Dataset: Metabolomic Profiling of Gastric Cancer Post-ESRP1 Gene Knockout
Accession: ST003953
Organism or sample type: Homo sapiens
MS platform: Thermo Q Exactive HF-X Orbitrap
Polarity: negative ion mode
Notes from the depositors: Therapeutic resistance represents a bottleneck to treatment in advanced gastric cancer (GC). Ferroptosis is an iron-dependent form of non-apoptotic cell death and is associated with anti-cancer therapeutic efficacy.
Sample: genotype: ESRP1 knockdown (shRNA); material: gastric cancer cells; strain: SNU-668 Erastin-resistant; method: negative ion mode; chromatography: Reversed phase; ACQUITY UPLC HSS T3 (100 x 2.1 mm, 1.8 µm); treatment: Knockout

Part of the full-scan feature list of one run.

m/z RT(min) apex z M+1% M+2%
716.523 6.70 1.1e6 - - -
828.575 6.70 6.7e5 1 63 -
611.311 6.70 4.6e5 - - -
824.473 6.70 3.7e5 - - -
447.281 6.70 3.0e5 - - -
769.516 6.70 5.8e5 - - -
515.327 6.71 5.5e5 - - -
202.108 6.71 5.2e5 - - -
865.501 6.71 4.0e5 - - -
165.055 6.71 3.7e5 - - -
236.093 6.71 3.2e5 - - -
132.867 6.72 3.5e6 - - -
158.983 6.72 5.2e5 - - -
182.988 6.72 5.2e5 - - -
341.179 6.72 3.5e5 - - -
126.030 6.73 7.5e5 - - -
217.108 6.73 3.2e5 - - -
329.233 6.73 3.0e5 - - -
119.034 6.73 3.3e5 - - -
878.507 6.73 3.1e5 - - -
190.054 6.74 6.0e5 - - -
115.914 6.74 3.8e5 - - -
741.503 6.74 3.2e5 - - -
119.906 6.74 3.0e5 - - -
221.081 6.75 2.3e6 1 15 -
750.528 6.75 4.3e5 - - -
134.888 6.75 2.8e5 - - -
113.925 6.76 3.4e6 - - -
158.967 6.76 6.8e5 - - -
80.961 6.76 5.5e5 - - -
311.974 6.76 3.4e5 - - -
213.889 6.76 3.0e5 - - -
145.050 6.77 5.0e5 - - -
115.915 6.77 5.0e5 - - -
146.932 6.77 1.3e6 - - -
165.978 6.77 3.8e5 - - -
740.499 6.78 6.3e5 - - -
173.081 6.79 4.4e5 - - -
115.916 6.79 3.1e5 - - -
158.982 6.80 5.7e5 - - -
